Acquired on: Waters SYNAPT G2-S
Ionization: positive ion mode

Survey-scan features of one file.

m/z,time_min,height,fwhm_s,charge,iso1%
570.593,1.15,4.4e2,12,-,-
516.535,1.15,4.3e2,12,-,-
140.101,1.15,3.7e2,7,-,-
197.091,1.16,6.1e2,9,-,-
267.125,1.16,6.0e2,9,-,-
493.052,1.16,4.6e2,7,-,-
266.018,1.18,1.6e3,19,1,16
477.078,1.18,8.2e2,12,-,-
385.164,1.18,7.7e2,17,-,-
403.134,1.18,7.6e2,7,-,-
445.106,1.18,6.6e2,8,-,-
239.080,1.18,6.3e2,9,-,-
461.082,1.18,6.1e2,6,-,-
284.007,1.18,5.9e2,15,-,-
355.071,1.18,5.2e2,6,-,-
509.046,1.18,4.2e2,21,-,-
210.111,1.20,1.3e3,23,-,-
375.097,1.20,1.1e3,19,-,-
304.059,1.20,9.8e2,21,-,-
346.080,1.20,8.9e2,30,1,28
381.069,1.20,7.3e2,11,-,-
212.058,1.20,6.9e2,30,-,-
252.084,1.20,5.9e2,14,-,-
365.095,1.20,5.6e2,11,-,-
440.128,1.20,5.0e2,20,-,-
189.055,1.20,4.8e2,15,-,-
289.032,1.20,4.6e2,11,-,-
350.110,1.20,4.4e2,11,-,-
427.170,1.20,4.3e2,30,-,-
341.062,1.20,4.0e2,25,-,-
407.144,1.20,3.5e2,18,-,-
265.079,1.21,1.1e3,8,-,-
253.119,1.21,8.7e2,17,-,-
127.050,1.21,6.9e2,7,-,-
343.114,1.21,6.8e2,6,-,-
254.099,1.21,5.3e2,8,-,-
327.140,1.21,5.1e2,8,-,-
325.088,1.21,5.0e2,28,-,-
454.147,1.21,4.9e2,8,-,-
320.128,1.21,4.2e2,27,-,-
262.105,1.21,3.5e2,5,-,-
272.091,1.23,1.6e3,21,-,-
253.117,1.23,1.1e3,9,-,-
196.095,1.23,9.7e2,32,-,-
212.124,1.23,8.3e2,14,-,-
345.166,1.23,7.6e2,13,-,-
125.047,1.23,5.9e2,19,-,-
318.048,1.23,5.8e2,8,-,-
446.133,1.23,4.5e2,20,-,-
290.115,1.23,4.0e2,10,-,-
301.064,1.25,1.5e3,8,-,-
122.071,1.25,1.4e3,24,-,-
168.096,1.25,1.3e3,19,-,-
120.055,1.25,1.0e3,17,-,-
215.085,1.25,9.2e2,7,-,-
247.136,1.25,7.8e2,26,-,-
309.109,1.25,5.7e2,24,-,-
338.118,1.25,5.4e2,21,-,-
495.038,1.25,5.4e2,14,-,-
302.066,1.25,5.2e2,13,-,-
473.047,1.25,5.1e2,13,-,-
337.140,1.25,4.9e2,13,-,-
365.157,1.25,4.4e2,8,-,-
289.070,1.25,4.3e2,19,-,-
159.018,1.25,4.3e2,16,-,-
505.015,1.25,3.7e2,9,-,-
198.074,1.25,3.7e2,20,-,-
345.130,1.25,3.6e2,28,-,-
455.084,1.27,3.6e2,13,-,-
170.080,1.28,9.0e2,27,-,-
293.135,1.28,7.9e2,22,1,32
329.192,1.28,7.8e2,30,-,-
257.092,1.28,4.3e2,7,-,-
685.207,1.28,3.8e2,8,-,-
435.091,1.30,7.4e2,10,-,-
251.160,1.30,4.3e2,7,-,-
405.132,1.32,6.3e2,13,-,-
385.161,1.32,5.3e2,12,-,-
248.112,1.32,4.4e2,11,-,-
527.006,1.32,4.3e2,17,-,-
490.058,1.32,3.5e2,10,-,-
322.018,1.33,6.7e2,15,-,-
232.028,1.33,6.1e2,17,-,-
251.063,1.33,4.9e2,27,-,-
243.066,1.33,4.8e2,10,-,-
321.165,1.33,3.7e2,16,-,-
212.164,1.33,3.6e2,10,-,-
225.120,1.35,8.2e2,20,-,-
151.080,1.35,4.4e2,6,-,-
241.094,1.35,4.2e2,12,-,-
180.063,1.35,4.0e2,10,-,-
178.097,1.35,3.7e2,22,-,-
365.108,1.35,3.5e2,9,-,-
283.050,1.38,1.6e3,8,-,-
226.068,1.38,1.3e3,20,-,-
402.096,1.38,1.1e3,22,-,-
373.124,1.38,6.2e2,13,-,-
138.054,1.38,5.4e2,29,-,-
465.078,1.38,5.2e2,10,-,-
501.020,1.38,5.0e2,7,-,-
